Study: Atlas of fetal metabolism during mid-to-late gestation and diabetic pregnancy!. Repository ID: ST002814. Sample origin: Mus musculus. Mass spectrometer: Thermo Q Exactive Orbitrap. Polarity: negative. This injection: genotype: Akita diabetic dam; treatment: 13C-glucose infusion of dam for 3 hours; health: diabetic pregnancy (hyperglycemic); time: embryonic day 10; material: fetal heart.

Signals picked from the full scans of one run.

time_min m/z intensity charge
4.90 148.9694 1.6e4 -
4.90 309.1307 1.4e4 -
4.96 112.0142 2.6e5 -
4.96 311.1097 7.4e4 -
4.96 182.8966 5.9e4 -
4.96 250.0680 5.6e4 -
4.96 248.1140 4.6e4 -
4.96 100.0518 4.4e4 -
4.96 253.0502 3.9e4 -
4.96 444.1989 3.7e4 -
4.96 329.1202 3.6e4 -
4.96 283.1337 3.3e4 -
4.96 239.0523 3.3e4 -
4.96 265.0945 2.8e4 -
4.96 298.0784 2.2e4 -
4.96 166.0464 2.1e4 -
4.96 163.0143 1.9e4 -
4.96 156.0294 1.9e4 -
4.96 236.0524 1.8e4 -
4.96 386.1420 1.6e4 -
4.96 121.0249 1.5e4 -
5.01 187.0719 2.2e5 1
5.01 266.1249 5.7e4 -
5.01 390.1343 3.8e4 -
5.01 249.1093 3.2e4 -
5.01 215.0095 3.2e4 -
5.01 188.0359 2.9e4 -
5.01 93.0335 2.5e4 -
5.01 184.9690 2.5e4 -
5.01 207.0255 2.5e4 -
5.01 312.1051 2.0e4 -
5.01 222.0267 1.9e4 -
5.01 279.0836 1.6e4 -
5.01 171.0407 1.6e4 -
5.06 131.0089 1.6e5 -
5.06 489.2027 9.2e4 1
5.06 209.0411 8.9e4 -
5.06 285.0941 3.5e4 -
5.06 223.9924 3.4e4 -
5.06 165.0296 3.1e4 -
5.06 236.9532 3.1e4 -
5.06 344.1309 2.2e4 -
5.06 139.0504 2.1e4 -
5.06 418.1836 2.0e4 -
5.06 104.0343 2.0e4 -
5.06 476.1710 1.7e4 -
5.06 203.0918 1.7e4 -
5.06 154.0137 1.4e4 -
5.06 185.1178 1.3e4 -
5.06 249.0898 1.3e4 -
5.11 235.9536 3.3e5 -
5.11 126.0187 2.4e5 -
5.11 95.0240 1.6e5 -
5.11 317.1008 9.2e4 -
5.11 231.0234 8.4e4 1
5.11 266.0633 7.9e4 -
5.11 414.1707 5.6e4 -
5.11 320.1618 5.5e4 -
5.11 74.0236 5.3e4 -
5.11 288.0604 4.7e4 -
5.11 108.0114 4.3e4 -
5.11 233.0667 3.4e4 -
5.11 153.0297 2.9e4 -
5.11 302.0007 2.7e4 -
5.11 237.9504 2.4e4 -
5.11 82.0287 1.8e4 -
5.11 275.9355 1.3e4 -
5.17 283.0786 9.9e4 -
5.17 225.0642 9.4e4 -
5.17 471.1922 6.5e4 1
5.17 313.9313 4.9e4 -
5.17 132.1020 4.7e4 -
5.17 235.0923 3.9e4 -
5.17 136.0395 3.8e4 -
5.17 320.0114 3.4e4 -
5.17 176.0017 3.3e4 -
5.17 168.0271 3.0e4 -
5.17 155.0341 2.7e4 -
5.17 312.9804 2.7e4 -
5.17 156.0041 2.4e4 -
5.17 298.9139 2.4e4 -
5.17 328.9753 2.4e4 -
5.17 366.1045 2.0e4 -
5.17 121.0396 1.9e4 -
5.17 327.9972 1.9e4 -
5.17 265.0575 1.5e4 -
5.17 134.9721 1.4e4 -
5.17 131.0704 1.3e4 -
5.22 126.9041 3.0e5 -
5.22 203.0670 1.5e5 -
5.22 189.0399 1.3e5 -
5.22 115.0026 1.2e5 -
5.22 182.9551 1.1e5 -
5.22 192.0330 9.5e4 -
5.22 183.0301 8.5e4 -
5.22 179.0207 2.8e4 -
5.22 195.0440 2.7e4 -
5.22 121.0494 2.2e4 -
5.22 301.0891 2.1e4 -
5.22 182.0565 2.1e4 -
5.22 138.9865 2.0e4 -
5.22 269.2127 1.5e4 -
5.28 337.0449 1.5e5 1
5.28 284.0157 1.3e5 -
5.28 298.9568 7.4e4 -
5.28 155.0454 4.2e4 -
5.28 199.0968 3.9e4 -
5.28 425.1100 3.8e4 -
5.28 183.0407 2.5e4 -
5.28 234.0983 1.7e4 -
5.28 336.0793 1.5e4 -
5.33 137.0347 3.7e5 1
5.33 224.0597 2.6e5 -
5.33 344.0754 2.4e5 -
5.33 337.0809 1.9e5 -
5.33 102.0186 1.9e5 -
5.33 80.9731 1.5e5 -
5.33 346.0911 1.4e5 -
5.33 388.1190 1.2e5 1
5.33 403.1127 9.7e4 -
5.33 199.0131 5.9e4 -
5.33 215.0668 4.7e4 -
5.33 184.9874 4.6e4 -
5.33 347.0186 4.2e4 -
5.33 339.0603 4.0e4 -
5.33 246.9617 2.7e4 -
5.33 182.0122 2.5e4 -
5.33 368.0730 2.5e4 -
5.33 185.0214 2.4e4 -
5.33 326.9843 2.0e4 -
5.33 261.1499 1.8e4 -
5.33 203.0556 1.7e4 -
5.33 549.1695 1.3e4 -
5.38 199.0667 3.5e5 -
5.38 182.9894 1.2e5 -
5.38 537.0892 9.5e4 -
5.38 355.0560 6.9e4 -
5.38 229.1079 5.2e4 -
5.38 389.0861 4.0e4 -
5.38 510.0459 3.9e4 -
5.38 424.1052 3.4e4 -
5.38 238.0935 3.3e4 -
5.38 415.1129 3.0e4 -
5.38 461.1186 3.0e4 -
5.38 326.9504 2.8e4 -
5.38 393.0812 2.7e4 -
5.38 514.0993 2.5e4 -
5.38 114.9570 2.2e4 -
5.38 312.1724 1.9e4 -
5.38 434.1432 1.8e4 -
5.43 503.0566 3.0e5 1
5.43 75.0076 2.6e5 -
5.43 477.0603 2.6e5 1
5.43 225.0339 1.8e5 -
5.43 259.1302 1.8e5 1
5.43 187.0606 1.4e5 -
5.43 199.0177 1.3e5 -
5.43 399.0610 1.1e5 -
5.43 399.1660 9.8e4 -
5.43 438.1386 8.6e4 -
5.43 199.1092 7.9e4 -
5.43 242.0782 7.5e4 -
5.43 502.0602 7.3e4 -
5.43 437.0400 6.9e4 -
5.43 337.0359 6.6e4 -
5.43 459.0496 6.2e4 -
5.43 99.7712 4.7e4 -
5.43 821.1528 4.6e4 -
5.43 633.1765 3.6e4 -
5.43 387.1068 3.3e4 -
5.43 459.1753 3.3e4 -
5.43 193.0351 3.3e4 -
5.43 161.0083 2.5e4 -
5.43 184.9951 2.0e4 -
5.43 588.1637 1.8e4 -
5.43 184.9264 1.8e4 -
5.48 164.0921 2.3e5 -
5.48 610.1708 1.8e5 1
5.48 406.0723 1.7e5 -
5.48 607.1139 1.2e5 -
5.48 643.0925 9.5e4 -
5.48 146.0813 9.3e4 -
5.48 629.0963 8.8e4 -
5.48 293.1147 8.7e4 1
5.48 632.1508 6.8e4 -
5.48 599.1278 6.7e4 -
5.48 203.0304 6.2e4 -
5.48 425.0793 5.8e4 -
5.48 398.8708 5.7e4 -
5.48 323.0209 5.7e4 -
5.48 511.0420 5.6e4 -
5.48 637.0837 5.5e4 -
5.48 581.0338 5.1e4 -
5.48 832.1988 4.9e4 -
5.48 843.1370 4.6e4 -
5.48 277.0152 3.4e4 -
5.48 829.1408 3.2e4 -
5.48 603.0164 3.1e4 -
5.48 94.9691 3.1e4 -
5.48 606.1178 2.7e4 -
